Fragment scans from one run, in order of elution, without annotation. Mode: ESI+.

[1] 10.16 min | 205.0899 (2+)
217.967 / 11
205.090 / 1000
188.072 / 19
187.108 / 16
159.085 / 276
158.081 / 44
131.054 / 14
130.050 / 11
115.059 / 89
114.055 / 59
104.043 / 35
103.039 / 43
86.456 / 11
86.061 / 12
86.032 / 12
79.099 / 13
75.768 / 12
71.069 / 66
70.066 / 73
57.034 / 15
56.050 / 16

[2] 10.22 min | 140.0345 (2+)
140.034 / 1000
112.040 / 717

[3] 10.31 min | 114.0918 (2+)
132.287 / 11
130.832 / 10
114.092 / 1000
97.066 / 13
96.081 / 47
90.794 / 10
90.788 / 11
86.763 / 13
86.710 / 12
86.356 / 14
86.061 / 16
82.950 / 11
82.889 / 12
79.428 / 12
79.343 / 12
79.336 / 10
79.325 / 9
79.318 / 15
79.300 / 12
79.055 / 60
77.937 / 13
76.126 / 9
76.084 / 9
76.004 / 10
75.997 / 9
69.071 / 47
55.055 / 9
55.019 / 10

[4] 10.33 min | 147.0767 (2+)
153.673 / 64
130.050 / 1000
123.964 / 79
105.066 / 54
101.071 / 143
101.017 / 185
96.220 / 61
88.048 / 639
88.040 / 230
87.045 / 689
86.284 / 55
86.220 / 49
86.097 / 57
84.045 / 324
82.434 / 56
78.944 / 73
78.897 / 55
78.892 / 51
78.887 / 64
78.860 / 60
77.939 / 53
75.574 / 54
75.569 / 73
64.928 / 62
61.085 / 368
60.082 / 467
59.061 / 58
56.050 / 60

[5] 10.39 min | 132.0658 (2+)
132.066 / 206
114.055 / 380
86.097 / 1000
86.061 / 686
69.071 / 73
68.050 / 61

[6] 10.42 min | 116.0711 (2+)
116.071 / 289
70.066 / 1000

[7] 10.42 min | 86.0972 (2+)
104.122 / 11
100.283 / 9
94.465 / 10
86.097 / 1000
82.322 / 15
78.917 / 11
78.843 / 16
78.825 / 11
78.782 / 12
77.944 / 13
75.436 / 12
75.423 / 13
72.337 / 12
72.315 / 11
69.479 / 12
69.451 / 11
69.395 / 9
69.071 / 89
67.889 / 9
64.416 / 11

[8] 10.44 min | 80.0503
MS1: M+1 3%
80.050 / 1000
53.039 / 16

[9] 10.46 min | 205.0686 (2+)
218.743 / 9
205.068 / 1000
188.071 / 18
187.108 / 87
170.081 / 14
159.085 / 13
154.345 / 9
142.086 / 45
141.102 / 50
128.071 / 31
123.080 / 14
107.874 / 10
96.226 / 9
89.496 / 9
86.846 / 9
86.362 / 12
84.081 / 10
82.088 / 10
82.066 / 44
78.587 / 9
78.293 / 9
75.245 / 9
75.151 / 9
75.102 / 9
74.997 / 11
64.414 / 9
58.485 / 10
55.055 / 10

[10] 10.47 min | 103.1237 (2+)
86.097 / 1000
69.071 / 80

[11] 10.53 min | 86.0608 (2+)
99.402 / 81
96.227 / 73
94.616 / 77
93.870 / 73
93.106 / 89
86.061 / 663
78.778 / 71
69.511 / 84
69.071 / 532
68.906 / 65
61.218 / 72
60.436 / 72
57.058 / 106
57.034 / 1000

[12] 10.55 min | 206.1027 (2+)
206.102 / 65
189.076 / 217
188.112 / 53
188.093 / 58
171.065 / 188
129.055 / 1000
111.044 / 162
69.034 / 142

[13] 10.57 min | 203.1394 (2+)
203.139 / 1000
161.129 / 86
143.118 / 177
140.107 / 58
132.066 / 80
130.086 / 374
129.103 / 148
98.097 / 245
84.081 / 885
70.066 / 88

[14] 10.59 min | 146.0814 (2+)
146.081 / 895
128.071 / 195
100.076 / 767
87.045 / 1000
83.050 / 57
82.066 / 453
60.082 / 551
55.055 / 129

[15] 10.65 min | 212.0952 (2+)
212.095 / 1000
168.068 / 10
123.011 / 29
90.092 / 29
88.076 / 12
72.082 / 32
59.050 / 7
58.066 / 51

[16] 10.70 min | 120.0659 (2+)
120.066 / 113
102.055 / 277
74.061 / 1000
56.050 / 490

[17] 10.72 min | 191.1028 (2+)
191.103 / 360
174.076 / 688
173.093 / 187
130.050 / 214
128.071 / 395
84.045 / 758
62.061 / 1000
56.051 / 91

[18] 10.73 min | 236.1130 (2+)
236.113 / 264
218.102 / 1000
200.092 / 137
182.081 / 110
98.061 / 66
97.029 / 51
87.100 / 71
87.045 / 114
86.097 / 151
86.061 / 73
69.034 / 52

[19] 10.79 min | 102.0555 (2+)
102.055 / 182
84.045 / 82
56.050 / 1000

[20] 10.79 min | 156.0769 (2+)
156.077 / 358
110.072 / 1000
95.061 / 76
93.045 / 99
83.061 / 165
82.053 / 41

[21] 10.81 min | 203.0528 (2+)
203.053 / 1000
182.619 / 32
140.107 / 53
132.066 / 154
130.086 / 541
129.102 / 42
115.306 / 33
86.061 / 35
86.020 / 40
86.014 / 39
85.961 / 39
84.081 / 741
82.386 / 34
82.299 / 31
82.235 / 42
82.209 / 34
82.195 / 41
82.158 / 32
82.150 / 35
78.736 / 30
78.700 / 55
78.695 / 30
78.675 / 43
77.936 / 34
72.292 / 35
70.691 / 30
68.050 / 38
54.123 / 31

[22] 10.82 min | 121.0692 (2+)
121.069 / 109
103.059 / 437
75.064 / 1000
74.061 / 356
57.054 / 631
56.050 / 242

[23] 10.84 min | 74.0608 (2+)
74.061 / 1000
57.034 / 339
56.050 / 895

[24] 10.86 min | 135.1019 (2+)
154.261 / 318
154.230 / 260
132.232 / 235
119.000 / 226
107.877 / 277
107.676 / 232
104.974 / 313
99.890 / 331
96.224 / 249
86.356 / 330
79.587 / 272
79.507 / 344
79.457 / 255
79.408 / 289
79.339 / 292
76.159 / 338
76.025 / 321
76.012 / 223
73.065 / 1000
72.875 / 231
70.026 / 252
64.412 / 356
54.125 / 301
53.534 / 232

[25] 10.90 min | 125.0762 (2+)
125.077 / 108
107.066 / 283
89.056 / 40
78.068 / 1000
60.057 / 671

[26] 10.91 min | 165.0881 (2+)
165.088 / 456
118.079 / 1000
102.072 / 63
100.056 / 97
89.068 / 157
88.061 / 47

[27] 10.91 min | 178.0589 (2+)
178.059 / 1000
160.097 / 54
133.037 / 132
132.066 / 59
130.643 / 13
96.226 / 16
86.061 / 26
81.681 / 13
81.667 / 15
81.362 / 13
78.176 / 11
78.122 / 12
78.117 / 13
77.983 / 13
77.947 / 14
77.942 / 12
74.876 / 13
74.863 / 15
71.813 / 13
71.787 / 15
65.020 / 12
64.415 / 14
63.262 / 11

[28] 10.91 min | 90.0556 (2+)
108.580 / 68
107.865 / 81
93.743 / 74
93.724 / 84
90.056 / 396
85.440 / 71
85.434 / 98
85.371 / 91
85.313 / 79
81.699 / 97
81.679 / 67
81.615 / 90
78.167 / 79
78.162 / 61
78.149 / 73
78.131 / 91
78.111 / 61
78.106 / 92
78.013 / 65
77.935 / 74
74.819 / 62
74.796 / 68
73.085 / 136
72.082 / 1000
70.688 / 69
70.066 / 70
58.931 / 65
54.122 / 63

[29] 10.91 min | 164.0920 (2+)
164.093 / 913
146.081 / 1000
128.071 / 341
120.004 / 366
118.087 / 395
118.079 / 50
118.036 / 142
117.085 / 320
117.077 / 469
110.061 / 46
101.068 / 48
101.061 / 197
100.076 / 692
100.025 / 442
99.053 / 46
89.069 / 57
88.066 / 49
83.050 / 201
82.066 / 387
82.015 / 95
81.035 / 47
74.025 / 334
73.066 / 91
62.983 / 164
57.035 / 44
55.055 / 87

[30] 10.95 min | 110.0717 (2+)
110.072 / 1000
93.045 / 299
83.061 / 476
82.054 / 23
81.045 / 32
56.050 / 91

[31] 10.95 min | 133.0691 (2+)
133.069 / 756
87.100 / 47
87.064 / 1000
86.061 / 255
69.054 / 459
68.050 / 130

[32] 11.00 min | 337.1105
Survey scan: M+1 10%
337.111 / 1000
300.317 / 5
205.069 / 16

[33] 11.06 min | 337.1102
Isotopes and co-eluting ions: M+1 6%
337.111 / 1000
205.069 / 19

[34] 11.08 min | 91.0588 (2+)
96.223 / 78
94.630 / 74
94.547 / 65
91.059 / 1000
86.222 / 83
86.216 / 64
86.186 / 80
86.096 / 65
82.433 / 84
82.399 / 76
82.384 / 58
82.367 / 60
82.341 / 59
78.889 / 111
78.882 / 62
78.856 / 115
78.802 / 81
78.778 / 79
77.939 / 76
75.568 / 95
75.390 / 72
71.358 / 54
70.694 / 63
69.493 / 65
67.417 / 67
54.125 / 88

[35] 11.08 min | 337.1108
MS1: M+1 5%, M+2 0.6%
337.111 / 1000
205.068 / 14

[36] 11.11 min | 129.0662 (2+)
129.066 / 418
83.061 / 1000
56.050 / 50

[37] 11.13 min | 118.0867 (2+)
100.056 / 86
89.069 / 176
72.082 / 1000
55.055 / 163

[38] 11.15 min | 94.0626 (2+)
107.871 / 922
94.063 / 1000
86.954 / 686
86.840 / 827
86.357 / 769
79.417 / 738
79.303 / 793
76.122 / 750
76.103 / 762
76.047 / 711
75.942 / 909
73.075 / 809
72.957 / 714
72.862 / 689
69.765 / 753
61.299 / 658
55.375 / 626

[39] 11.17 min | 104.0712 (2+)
121.778 / 55
107.875 / 74
104.071 / 264
100.117 / 60
96.216 / 75
87.101 / 415
87.045 / 57
86.925 / 53
86.832 / 59
86.357 / 83
86.061 / 358
85.341 / 49
83.024 / 70
83.004 / 60
79.450 / 66
79.421 / 69
77.939 / 54
76.198 / 52
76.107 / 65
76.075 / 69
75.472 / 46
72.971 / 58
72.941 / 73
70.016 / 63
69.997 / 52
67.222 / 47
58.066 / 1000
57.034 / 118

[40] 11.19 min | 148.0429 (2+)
148.043 / 1000
120.012 / 674
102.001 / 193
88.040 / 174
88.022 / 54
74.007 / 979

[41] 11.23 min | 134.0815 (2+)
134.081 / 286
116.071 / 97
88.076 / 711
71.050 / 1000
70.066 / 826

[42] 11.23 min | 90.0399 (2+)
107.882 / 849
95.244 / 702
86.620 / 700
86.568 / 720
82.903 / 739
82.824 / 699
82.765 / 945
79.337 / 722
79.263 / 916
79.208 / 867
79.175 / 729
79.105 / 617
77.947 / 772
75.996 / 1000
75.992 / 728
75.875 / 651
72.826 / 608
72.744 / 900
72.637 / 687
69.914 / 620
69.874 / 846
64.420 / 648
58.938 / 927

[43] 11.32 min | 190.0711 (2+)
172.060 / 90
148.060 / 222
144.066 / 73
130.050 / 1000
126.055 / 66
102.055 / 116
84.045 / 555

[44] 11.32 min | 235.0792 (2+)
235.079 / 951
86.097 / 1000
58.066 / 59

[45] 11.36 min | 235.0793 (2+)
235.079 / 691
86.097 / 1000
58.066 / 65

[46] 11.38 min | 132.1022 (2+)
86.097 / 236
86.061 / 1000
72.045 / 67
68.050 / 277

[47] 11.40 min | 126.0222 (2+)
126.022 / 1000
108.012 / 408

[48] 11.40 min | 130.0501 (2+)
130.050 / 262
84.081 / 52
84.045 / 1000
56.050 / 54

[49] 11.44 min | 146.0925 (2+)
146.093 / 1000
129.066 / 27
128.082 / 83
128.071 / 15
111.056 / 40
104.071 / 111
87.045 / 350
86.061 / 292
69.034 / 42
60.056 / 86

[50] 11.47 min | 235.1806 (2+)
235.181 / 511
86.097 / 1000
58.066 / 51

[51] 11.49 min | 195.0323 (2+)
195.033 / 46
177.021 / 111
123.011 / 43
105.001 / 1000
77.006 / 62
73.029 / 208
55.019 / 144

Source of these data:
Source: Homo sapiens
Acquired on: Thermo Q Exactive HF hybrid Orbitrap
Material: feces
Clinical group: not peanut allergic (tolerant)
Time: infancy
This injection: allergic infant: Tolerant infant; chromatography: HILIC; SeQuant ZIC-pHILIC (150 x 2.1 mm,5um)
Data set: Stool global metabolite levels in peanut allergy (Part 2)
